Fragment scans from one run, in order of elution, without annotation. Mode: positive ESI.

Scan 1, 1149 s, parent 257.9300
ProductMz | INTENSITY
--- | ---
241.1290 | 100
240.0627 | 57
239.2903 | 39
197.1300 | 16
238.0352 | 16
215.0859 | 15
228.9376 | 15
213.0696 | 14
216.0985 | 12
209.0576 | 10
230.2351 | 8
109.0378 | 8
198.8505 | 8
223.1003 | 8
198.0449 | 6
147.1342 | 6
231.0949 | 6
167.0506 | 6
170.8652 | 5
169.0047 | 5
222.1728 | 4
115.0377 | 4
173.0810 | 4
158.0433 | 4
168.0485 | 4
211.9495 | 4
200.1151 | 4
241.9327 | 3
153.1676 | 3
123.0269 | 3
220.1119 | 3
86.0636 | 3
132.9791 | 3
224.1923 | 3
100.1039 | 3
217.0967 | 3

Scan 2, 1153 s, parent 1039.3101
ProductMz | INTENSITY
--- | ---
1021.4987 | 100
954.1914 | 81
994.9149 | 68
954.8306 | 65
979.1700 | 58
705.3785 | 57
979.8268 | 56
1020.8644 | 54
981.1462 | 52
691.1914 | 52
987.8977 | 49
995.9175 | 44
869.2832 | 41
941.3862 | 41
566.2310 | 39
895.0485 | 35
976.5701 | 34
425.2118 | 34
547.4275 | 32
625.5170 | 29
827.7593 | 28
908.2391 | 27
611.5209 | 26
1002.9368 | 26
862.5030 | 25
952.0172 | 25
769.5292 | 24
651.5390 | 24
673.6288 | 24
981.7807 | 23
977.5398 | 23
866.7173 | 22
469.2087 | 21
957.3936 | 21
1001.4396 | 21
865.0050 | 20

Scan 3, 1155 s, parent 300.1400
ProductMz | INTENSITY
--- | ---
283.1626 | 100
282.2838 | 80
265.1036 | 20
291.3340 | 17
165.1771 | 12
98.9998 | 10
258.7451 | 10
240.1091 | 10
167.9277 | 9
162.0124 | 9
113.8840 | 9
264.2970 | 9
266.0964 | 8
241.9964 | 6
192.9659 | 6
126.9411 | 5
140.0693 | 5
245.1609 | 5
204.8411 | 5
225.0955 | 5
273.1436 | 5
250.2915 | 4
242.7747 | 3
187.1432 | 3
109.0948 | 3
173.1125 | 3
236.2069 | 3
125.9943 | 2
142.0928 | 2

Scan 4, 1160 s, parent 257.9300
ProductMz | INTENSITY
--- | ---
241.1401 | 100
240.1015 | 74
239.1727 | 46
215.0512 | 32
198.0107 | 10
186.1602 | 10
209.0372 | 9
199.1213 | 9
168.1164 | 8
164.2147 | 8
180.9786 | 8
81.0936 | 8
174.0622 | 7
185.0307 | 7
171.0030 | 6
123.9870 | 6
213.2659 | 6
138.0261 | 6
136.0255 | 5
152.0072 | 5
212.0840 | 5
111.0985 | 5
127.9128 | 5
242.1190 | 5
127.0852 | 5
132.0380 | 4
223.2454 | 4
173.0486 | 4
187.1147 | 4
226.1931 | 3
94.9278 | 3
98.1351 | 3
211.2134 | 3
200.0373 | 3
154.0198 | 3
216.1277 | 2

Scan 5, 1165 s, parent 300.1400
ProductMz | INTENSITY
--- | ---
282.0998 | 100
283.2875 | 69
264.1784 | 35
258.3187 | 26
243.1798 | 17
212.2621 | 15
259.0295 | 12
114.0308 | 11
166.9884 | 9
215.0373 | 8
158.1983 | 7
101.1005 | 6
225.2459 | 6
130.9459 | 5
269.0969 | 5
199.1138 | 5
206.2574 | 5
153.1921 | 4
176.1212 | 4
242.1747 | 3
256.1863 | 3
223.1909 | 3
198.1554 | 3

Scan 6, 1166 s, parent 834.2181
ProductMz | INTENSITY
--- | ---
355.0693 | 100
281.0509 | 40
223.0635 | 30
285.0092 | 30
299.0617 | 23
341.0167 | 23
266.9989 | 17
359.0280 | 16
225.0426 | 14
429.0876 | 10
149.0449 | 7
371.1028 | 5
207.0316 | 5
415.0338 | 3
297.0818 | 3
147.0659 | 2

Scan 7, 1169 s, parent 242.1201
ProductMz | INTENSITY
--- | ---
182.1606 | 100
224.1592 | 99
225.2059 | 61
169.1064 | 22
195.8831 | 21
200.0266 | 18
170.1421 | 17
146.9730 | 11
142.0482 | 11
162.8962 | 11
214.1825 | 10
183.0894 | 10
172.9412 | 7
98.0394 | 7
181.1394 | 6
135.1102 | 6
208.9501 | 6
186.1169 | 6
140.9678 | 6
193.9265 | 5
158.1279 | 5
122.0080 | 4
172.1524 | 4
226.2729 | 4
197.0871 | 4
198.1102 | 4
121.1102 | 4
112.0565 | 4
205.2443 | 4
189.2130 | 3
127.9558 | 3
96.0856 | 3
113.0838 | 3
164.0343 | 3
207.2021 | 3
155.9533 | 3

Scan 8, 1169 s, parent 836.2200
ProductMz | INTENSITY
--- | ---
355.0694 | 100
357.0673 | 76
281.0509 | 58
356.0710 | 53
299.0609 | 43
285.0091 | 36
341.0168 | 36
223.0634 | 34
225.0445 | 28
283.0484 | 22
282.0516 | 21
359.0259 | 20
431.0862 | 19
287.0050 | 18
266.9997 | 17
360.0301 | 16
343.0193 | 16
149.0438 | 15
301.0575 | 14
227.1998 | 14
342.0153 | 13
255.2245 | 13
286.0103 | 11
167.0526 | 11
263.9495 | 11
509.2044 | 10
210.9734 | 10
304.1480 | 10
314.9271 | 10
430.7696 | 10
745.8962 | 9
165.9802 | 9
343.1280 | 9
90.0838 | 9
364.1550 | 9
823.8265 | 9

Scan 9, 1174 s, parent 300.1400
ProductMz | INTENSITY
--- | ---
283.1809 | 100
282.2732 | 79
113.1123 | 73
123.1619 | 34
168.1541 | 26
240.2133 | 19
209.0240 | 18
106.0515 | 17
245.2354 | 17
272.2849 | 15
171.1846 | 15
255.2924 | 15
242.1952 | 13
258.0867 | 13
97.9953 | 11
211.1035 | 11
164.9911 | 10
241.0537 | 10
199.0502 | 8
161.1419 | 8
272.9052 | 7
162.1814 | 7
111.0693 | 6
201.0519 | 6
237.1798 | 6
265.2659 | 6
127.0155 | 6
258.8708 | 5

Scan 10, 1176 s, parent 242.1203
ProductMz | INTENSITY
--- | ---
225.0474 | 100
182.1279 | 78
224.1122 | 77
200.0866 | 31
242.1232 | 25
156.0957 | 20
153.0304 | 15
206.1060 | 15
137.9006 | 14
142.0081 | 13
223.2242 | 12
171.0260 | 11
144.1189 | 10
123.1479 | 10
168.0579 | 9
154.9283 | 9
197.9413 | 8
196.2108 | 7
130.0191 | 7
114.0913 | 7
82.9888 | 7
183.9981 | 6
200.9684 | 6
102.0226 | 5
165.1176 | 5
154.0173 | 5
127.1111 | 5
134.1758 | 5
169.9708 | 5
169.0253 | 5
138.9873 | 5
179.0122 | 4
183.1087 | 4
129.1019 | 4
114.9865 | 4
59.9875 | 4

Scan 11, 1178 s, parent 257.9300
ProductMz | INTENSITY
--- | ---
241.1169 | 100
239.1573 | 47
240.0740 | 44
198.1215 | 23
199.2350 | 20
216.1952 | 17
138.1118 | 16
223.1635 | 14
213.1434 | 10
183.1165 | 10
167.0703 | 10
187.1309 | 9
157.0532 | 9
215.1139 | 9
127.9611 | 8
111.0400 | 8
226.2078 | 8
158.0884 | 8
197.2323 | 7
170.0584 | 6
111.9952 | 5
170.9545 | 5
145.1571 | 5
200.1076 | 5
132.0894 | 4
173.1161 | 4
241.9244 | 4
143.9884 | 4
161.0763 | 4
210.7909 | 4
179.0515 | 3
148.0906 | 3
181.8625 | 3
223.8325 | 3
217.0130 | 3
149.1036 | 3

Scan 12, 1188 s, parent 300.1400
ProductMz | INTENSITY
--- | ---
282.1904 | 100
283.1364 | 88
256.7389 | 46
234.2467 | 44
240.0312 | 37
265.3325 | 33
222.0875 | 26
253.9948 | 23
242.9248 | 17
114.1341 | 14
240.9333 | 12
175.0991 | 11
159.1399 | 10
168.9374 | 9
126.0222 | 8
152.1391 | 7
267.2046 | 6
182.0992 | 6
247.1749 | 5
237.1829 | 5
266.2837 | 4
81.0522 | 3

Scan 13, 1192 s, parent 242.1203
ProductMz | INTENSITY
--- | ---
182.0908 | 100
224.0907 | 86
225.1425 | 60
200.0930 | 34
206.1089 | 26
164.1330 | 24
207.2014 | 21
139.0695 | 18
182.9082 | 18
197.0789 | 16
184.0674 | 15
180.7909 | 12
151.0114 | 10
98.0811 | 10
169.9655 | 9
135.9976 | 8
121.9143 | 7
214.0914 | 7
156.1955 | 7
188.0055 | 7
125.0694 | 7
168.9803 | 7
186.1761 | 6
213.0261 | 5
126.0802 | 5
137.0438 | 5
145.9915 | 4
80.9063 | 4
154.1971 | 4
164.8482 | 4
184.9633 | 4
147.1891 | 3
95.9598 | 3
135.0001 | 3
130.1357 | 3
199.0977 | 2

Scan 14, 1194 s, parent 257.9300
ProductMz | INTENSITY
--- | ---
241.0966 | 100
240.1072 | 48
239.1070 | 23
198.2120 | 15
223.2582 | 12
137.1361 | 11
212.0962 | 11
137.9894 | 10
216.2293 | 8
131.0917 | 8
229.0283 | 7
196.8955 | 7
168.0079 | 6
163.1360 | 5
213.1175 | 5
122.0358 | 5
81.0870 | 5
95.0127 | 4
157.9954 | 4
180.0228 | 4
143.9146 | 3
183.1461 | 3
90.0035 | 3
221.1483 | 3
152.1129 | 3
184.0593 | 3
199.1614 | 3
215.1623 | 2
162.0846 | 2
185.0696 | 2
97.1281 | 2
144.9115 | 2
128.1655 | 2
222.1894 | 2
173.1788 | 2
186.0879 | 2

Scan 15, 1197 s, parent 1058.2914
ProductMz | INTENSITY
--- | ---
355.0871 | 100
973.0995 | 79
1022.4153 | 74
428.9753 | 67
563.0830 | 63
341.1332 | 59
711.0719 | 54
1023.1089 | 51
1000.1755 | 48
784.9857 | 46
1040.7677 | 45
999.0499 | 45
727.1008 | 42
1039.9177 | 36
801.0944 | 35
503.1240 | 32
997.8803 | 31
973.8232 | 30
926.3074 | 30
872.5135 | 30
821.7397 | 28
922.8370 | 25
474.9729 | 24
639.4535 | 24
726.4006 | 24
324.9263 | 23
807.5425 | 21
489.0035 | 19
371.1225 | 19
445.1569 | 19
941.2391 | 18
745.4229 | 18
972.3539 | 17
997.0269 | 17
969.6526 | 17
1012.7726 | 17

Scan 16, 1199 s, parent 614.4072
ProductMz | INTENSITY
--- | ---
614.4113 | 100
597.3805 | 7
596.4897 | 3
415.2289 | 3
579.1716 | 1
528.9594 | 1
595.7589 | 1
584.5209 | 1
529.9534 | 1
572.3410 | 1

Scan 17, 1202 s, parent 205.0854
ProductMz | INTENSITY
--- | ---
149.0422 | 100
135.1705 | 11
104.1289 | 11
163.0494 | 11
105.1372 | 10
145.1576 | 8
150.0071 | 7
116.9883 | 5
164.0308 | 5
159.0469 | 3

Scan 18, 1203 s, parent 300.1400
ProductMz | INTENSITY
--- | ---
283.1993 | 100
282.2894 | 88
196.9142 | 28
197.8074 | 20
239.8355 | 19
207.2481 | 13
265.1977 | 13
272.3108 | 12
106.1149 | 11
172.1644 | 10
195.0714 | 9
99.1050 | 9
109.0824 | 9
254.2491 | 8
167.9869 | 6
241.9763 | 6
258.1629 | 6
214.7961 | 6
124.1441 | 6
241.2808 | 5
154.1959 | 5
271.0157 | 4
256.1098 | 4
95.8983 | 3
107.9939 | 2
134.9775 | 2

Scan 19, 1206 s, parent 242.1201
ProductMz | INTENSITY
--- | ---
182.0617 | 100
224.1696 | 86
225.1105 | 60
196.1390 | 45
214.1158 | 38
200.0963 | 35
81.0776 | 28
223.2760 | 24
183.1404 | 21
154.0259 | 21
169.0036 | 19
112.0706 | 17
199.0445 | 16
123.0820 | 15
98.0734 | 11
172.0668 | 10
156.0336 | 10
100.0660 | 8
156.9980 | 7
150.0175 | 7
153.0135 | 7
74.0451 | 7
160.1137 | 7
110.0770 | 7
136.0253 | 6
165.0680 | 6
168.2075 | 6
121.0668 | 5
142.0869 | 5
200.9963 | 5
188.1540 | 4
149.0759 | 4
125.0235 | 4
144.8829 | 4
194.0972 | 4
183.9362 | 3

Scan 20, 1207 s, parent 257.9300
ProductMz | INTENSITY
--- | ---
241.2061 | 100
240.1541 | 32
197.1022 | 18
215.2173 | 12
213.2654 | 11
239.0466 | 11
199.1209 | 9
198.0456 | 8
229.0793 | 8
175.1925 | 7
211.8967 | 7
139.0420 | 7
193.1283 | 6
230.1346 | 5
89.0226 | 5
130.0446 | 5
184.8333 | 4
163.2029 | 4
176.0684 | 3
225.1858 | 3
146.0610 | 3
154.9486 | 3
168.9935 | 2
138.0035 | 2
111.0806 | 2
210.1765 | 2
249.0767 | 2
122.0324 | 2
129.0336 | 2
92.9563 | 2

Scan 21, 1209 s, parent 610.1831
ProductMz | INTENSITY
--- | ---
355.0700 | 100
221.0845 | 32
281.0513 | 21
285.0098 | 19
400.9844 | 16
149.0449 | 14
299.0618 | 13
266.9990 | 11
415.0370 | 11
239.0952 | 9
418.9954 | 4
147.0657 | 4
344.9767 | 3
326.9659 | 3
489.0560 | 3
225.0429 | 2

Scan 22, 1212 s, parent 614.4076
ProductMz | INTENSITY
--- | ---
357.0399 | 100
359.0340 | 70
358.0392 | 52
356.0529 | 27
597.4372 | 19
355.0144 | 18
581.1376 | 10
596.4599 | 5
283.0374 | 5
373.0751 | 5
223.0493 | 5
375.0286 | 4
415.1923 | 4
374.1093 | 3
221.0406 | 2
285.0089 | 2
284.0126 | 2
281.0240 | 2
268.9765 | 2

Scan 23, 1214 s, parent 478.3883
ProductMz | INTENSITY
--- | ---
460.3606 | 100
461.3680 | 67
343.1435 | 37
419.2534 | 33
393.0230 | 25
349.2807 | 16
405.2866 | 16
418.3382 | 15
394.0539 | 14
459.4492 | 14
423.3132 | 14
391.2459 | 13
357.1277 | 11
403.2626 | 10
297.2692 | 10
401.2048 | 9
416.0882 | 8
443.4089 | 8
376.7859 | 7
347.3538 | 7
123.0811 | 7
414.9989 | 6
365.3388 | 6
348.4168 | 6
390.3984 | 6
433.3994 | 6
434.3241 | 6
165.0337 | 6
211.2392 | 5
350.4323 | 5
457.9108 | 5
320.2999 | 5
397.0872 | 5
359.0965 | 5
469.3731 | 5
323.1250 | 5

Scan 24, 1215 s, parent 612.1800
ProductMz | INTENSITY
--- | ---
357.0673 | 100
355.0696 | 64
356.0703 | 37
221.0842 | 33
149.0447 | 22
281.0509 | 18
402.9825 | 18
285.0095 | 18
287.0065 | 14
417.0342 | 13
283.0488 | 13
223.0807 | 12
299.0612 | 11
222.0847 | 10
239.0947 | 10
301.0587 | 9
266.9987 | 8
286.0095 | 7
282.0514 | 7
268.9958 | 6
147.0657 | 6
401.9838 | 5
420.9925 | 5
400.9821 | 5
416.0378 | 4
151.0412 | 4
415.0364 | 4
267.9991 | 4
491.0527 | 4
300.0614 | 3
241.0916 | 3
240.0942 | 3
167.0552 | 3
328.9622 | 3
346.9740 | 2
225.0428 | 2

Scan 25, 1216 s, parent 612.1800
ProductMz | INTENSITY
--- | ---
357.0353 | 100
355.0413 | 59
356.0717 | 41
579.0145 | 9
373.0807 | 5
283.0092 | 5
221.0459 | 3
281.0152 | 3
371.0570 | 3
595.1156 | 3
282.0813 | 2

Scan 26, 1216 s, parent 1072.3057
ProductMz | INTENSITY
--- | ---
1038.2642 | 100
429.0869 | 57
355.1581 | 54
503.0943 | 50
356.1630 | 43
430.1306 | 39
504.1566 | 37
1037.6101 | 26
281.0892 | 24
1036.7737 | 19
341.0469 | 17
371.2196 | 15
282.1888 | 13
446.1881 | 11
577.1575 | 9
445.1685 | 8
416.0950 | 7
285.0556 | 7
325.0002 | 6
341.9855 | 6
1022.0832 | 6
1035.5864 | 6
267.1492 | 6
578.0341 | 5
520.3461 | 4
250.9604 | 4
326.0049 | 4
357.1031 | 3
651.1741 | 3
300.0844 | 3
359.1292 | 3
652.1473 | 3
252.1581 | 3
519.2170 | 3
890.2709 | 3
800.2408 | 2

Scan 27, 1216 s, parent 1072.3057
ProductMz | INTENSITY
--- | ---
355.0701 | 100
1037.3044 | 71
429.1136 | 68
503.1483 | 49
1036.6799 | 41
445.1890 | 27
281.1134 | 23
371.0441 | 21
341.0740 | 20
577.0738 | 14
1021.0905 | 8
285.0577 | 8
267.0672 | 7
415.0620 | 6
1035.4333 | 6
299.0215 | 6
359.0772 | 6
519.1620 | 6
815.1019 | 5
799.1668 | 5
368.9887 | 4
324.9386 | 3
356.0872 | 3
269.0282 | 3
651.0404 | 3
501.7219 | 2

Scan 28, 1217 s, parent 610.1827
ProductMz | INTENSITY
--- | ---
355.0696 | 100
221.0842 | 31
281.0509 | 21
285.0095 | 20
400.9841 | 15
149.0447 | 15
299.0612 | 12
266.9987 | 11
415.0364 | 11
239.0948 | 9
147.0655 | 4
418.9949 | 4
344.9763 | 4
326.9652 | 3
489.0560 | 2
225.0423 | 2

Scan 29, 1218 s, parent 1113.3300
ProductMz | INTENSITY
--- | ---
779.5433 | 100
353.2759 | 94
1077.3484 | 94
716.0981 | 70
1074.8412 | 70
846.0295 | 39
1028.2531 | 38
1094.9276 | 34
962.9229 | 33
1033.2754 | 28
395.9884 | 28
964.8394 | 26
569.5657 | 21
891.2531 | 20
1065.1329 | 19
865.8020 | 18
892.4788 | 18
645.7465 | 14
1047.8507 | 11
976.7894 | 10
963.7590 | 9
629.3276 | 9
983.7362 | 7

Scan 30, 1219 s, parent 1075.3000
ProductMz | INTENSITY
--- | ---
1040.1593 | 100
355.0627 | 45
505.0472 | 42
503.9865 | 31
429.0795 | 30
357.1290 | 30
356.0560 | 28
431.1321 | 25
430.0461 | 25
446.0781 | 19
281.0364 | 15
576.9717 | 13
1038.8469 | 12
372.1059 | 11
341.9852 | 11
299.0474 | 10
285.9427 | 10
373.1477 | 10
578.1687 | 9
282.9886 | 9
447.0831 | 9
327.0395 | 9
448.0031 | 9
282.0269 | 9
445.1435 | 7
503.0084 | 7
325.0121 | 7
269.9009 | 7
358.0693 | 6
371.0781 | 6
431.8403 | 6
221.2504 | 6
341.0351 | 6
506.0231 | 6
342.9745 | 5
939.6411 | 5

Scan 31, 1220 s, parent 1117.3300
ProductMz | INTENSITY
--- | ---
1043.9843 | 100
982.2786 | 46
1101.0588 | 44
1098.7592 | 42
933.5614 | 35
1076.6271 | 34
1018.1949 | 30
810.4537 | 29
952.0394 | 29
896.8046 | 27
1067.9031 | 25
748.4434 | 22
1074.7057 | 22
1072.6405 | 21
746.4423 | 19
1099.9469 | 19
1088.1288 | 17
781.6583 | 17
931.8950 | 15
1013.6662 | 14
795.3747 | 14
763.8696 | 12
873.7236 | 11
957.6482 | 11
893.0502 | 8
269.2051 | 8
1033.4385 | 8
333.2642 | 6

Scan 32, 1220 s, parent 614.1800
ProductMz | INTENSITY
--- | ---
357.0671 | 100
359.0652 | 63
358.0679 | 48
221.0839 | 30
223.0804 | 29
283.0481 | 28
287.0067 | 25
356.0702 | 24
355.0692 | 23
149.0445 | 22
404.9805 | 18
268.9963 | 18
402.9824 | 17
151.0416 | 16
222.0849 | 14
285.0097 | 12
301.0587 | 11
403.9831 | 11
281.0518 | 11
288.0062 | 9
417.0362 | 9
419.0333 | 9
299.0610 | 9
282.0523 | 9
286.0081 | 8
285.0435 | 7
241.0915 | 7
147.0652 | 7
284.0487 | 7
289.0018 | 7
266.9985 | 6
300.0619 | 6
224.0805 | 6
268.0001 | 6
346.9734 | 6
150.0440 | 5

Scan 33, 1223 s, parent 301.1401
ProductMz | INTENSITY
--- | ---
240.2492 | 100
255.2812 | 27
283.2610 | 27
245.0700 | 27
284.2521 | 16
241.1329 | 10
227.2456 | 10
171.1398 | 9
273.1942 | 9
165.1411 | 8
223.0082 | 8
199.2470 | 6
269.2596 | 6
243.1071 | 5
160.9403 | 4
257.2473 | 3
147.1454 | 3
115.0803 | 3
81.0914 | 3
137.0678 | 3
135.1430 | 3
177.0916 | 2
238.9981 | 2
259.7226 | 2
145.8400 | 2
213.2586 | 2

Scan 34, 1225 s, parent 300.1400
ProductMz | INTENSITY
--- | ---
282.1206 | 100
283.2816 | 60
258.0659 | 23
247.1868 | 21
280.9835 | 21
240.2211 | 20
109.0796 | 17
236.0838 | 14
239.0307 | 11
210.0942 | 11
146.9323 | 10
208.1414 | 9
177.0695 | 9
192.1527 | 9
242.0466 | 8
265.1678 | 8
230.8480 | 8
106.1390 | 7
152.9314 | 7
266.2740 | 6
169.1191 | 6
241.0151 | 6
114.1388 | 6
153.8738 | 4
126.9651 | 4
112.0306 | 4
245.1965 | 3
188.1932 | 3
100.8646 | 3

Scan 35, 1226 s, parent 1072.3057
ProductMz | INTENSITY
--- | ---
1038.2190 | 100
355.1199 | 61
502.9611 | 51
356.1236 | 43
429.0459 | 34
430.1775 | 27
1037.2372 | 25
281.0311 | 18
504.0241 | 17
341.0598 | 14
445.1984 | 14
1055.8518 | 10
284.9677 | 9
578.1971 | 9
282.1595 | 7
1036.3890 | 7
371.1215 | 7
1022.2736 | 6
547.5138 | 5
295.0029 | 5
446.1621 | 4
771.3101 | 4
342.1099 | 4
367.2649 | 4
925.9504 | 4
1010.9988 | 4
249.2235 | 4
372.1707 | 4
815.7803 | 4
324.9995 | 4
1013.9609 | 4
364.3626 | 4
538.2737 | 3
501.5135 | 3
326.0480 | 3
296.1123 | 3

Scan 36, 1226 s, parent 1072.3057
ProductMz | INTENSITY
--- | ---
1036.9713 | 100
354.9901 | 79
429.0088 | 54
502.9859 | 51
341.0423 | 24
280.9750 | 19
445.0597 | 18
577.0817 | 18
987.3166 | 12
266.8613 | 12
1035.4622 | 9
1053.8219 | 9
519.1135 | 8
371.0722 | 8
1041.6149 | 8
1054.6631 | 8
798.8835 | 8
265.0336 | 7
299.0155 | 7
251.0003 | 6
414.9819 | 6
359.0020 | 5
324.9874 | 5
759.4055 | 5
1013.0253 | 4
600.3668 | 4
815.1930 | 4
1055.7023 | 3
1011.8080 | 3
935.8188 | 3
838.7059 | 3
888.6844 | 3
651.1115 | 3
1019.5576 | 3
1025.6064 | 3
1007.0727 | 3

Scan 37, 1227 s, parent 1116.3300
ProductMz | INTENSITY
--- | ---
700.4556 | 100
1031.7964 | 85
942.9347 | 72
810.9335 | 72
869.8618 | 67
389.2841 | 62
1030.7405 | 57
284.1185 | 56
1036.3654 | 56
711.9225 | 53
790.3464 | 49
1034.7922 | 48
1014.9365 | 47
928.7624 | 45
1054.1069 | 44
1080.6145 | 44
830.6347 | 42
901.8172 | 41
1079.7732 | 38
839.7592 | 36
835.3858 | 36
892.5792 | 35
1072.6964 | 34
979.6893 | 30
1057.6400 | 29
428.2487 | 27
1098.8951 | 27
684.5861 | 26
782.0079 | 26
829.4184 | 26
742.4358 | 22
622.9964 | 21
1095.8578 | 20
1010.1846 | 20
740.0792 | 16
1073.3425 | 12

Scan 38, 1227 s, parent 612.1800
ProductMz | INTENSITY
--- | ---
357.0673 | 100
355.0698 | 72
221.0843 | 39
356.0703 | 38
285.0092 | 28
149.0446 | 27
402.9811 | 26
287.0057 | 20
223.0804 | 19
283.0475 | 18
281.0505 | 18
266.9991 | 14
299.0619 | 13
286.0094 | 13
222.0847 | 13
400.9852 | 13
147.0656 | 11
239.0949 | 11
301.0584 | 10
417.0355 | 10
282.0508 | 10
268.9954 | 8
401.9868 | 7
415.0375 | 7
151.0413 | 6
420.9956 | 6
357.1513 | 6
346.9761 | 5
300.0608 | 5
267.9965 | 4
167.0538 | 4
240.0926 | 4
241.0913 | 4
491.0495 | 4
344.9798 | 3
416.0387 | 3

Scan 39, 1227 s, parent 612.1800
ProductMz | INTENSITY
--- | ---
356.9860 | 100
354.9901 | 48
356.0147 | 34
595.2652 | 8
579.0098 | 6
373.1367 | 5
280.9571 | 4
221.0402 | 4
370.9916 | 3
283.0215 | 3
594.4293 | 3
527.0875 | 3
223.0117 | 2
417.0510 | 2

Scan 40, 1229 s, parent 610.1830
ProductMz | INTENSITY
--- | ---
355.0695 | 100
221.0842 | 31
285.0094 | 20
281.0509 | 20
149.0447 | 15
400.9841 | 15
299.0613 | 15
415.0365 | 11
266.9987 | 10
239.0949 | 10
147.0655 | 5
418.9947 | 5
344.9766 | 3
489.0555 | 3
326.9652 | 2
225.0427 | 2

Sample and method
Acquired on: LTQ Velos ETD
Method: LC-MS/MS lipidomics positive mode
Run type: blank
Dataset: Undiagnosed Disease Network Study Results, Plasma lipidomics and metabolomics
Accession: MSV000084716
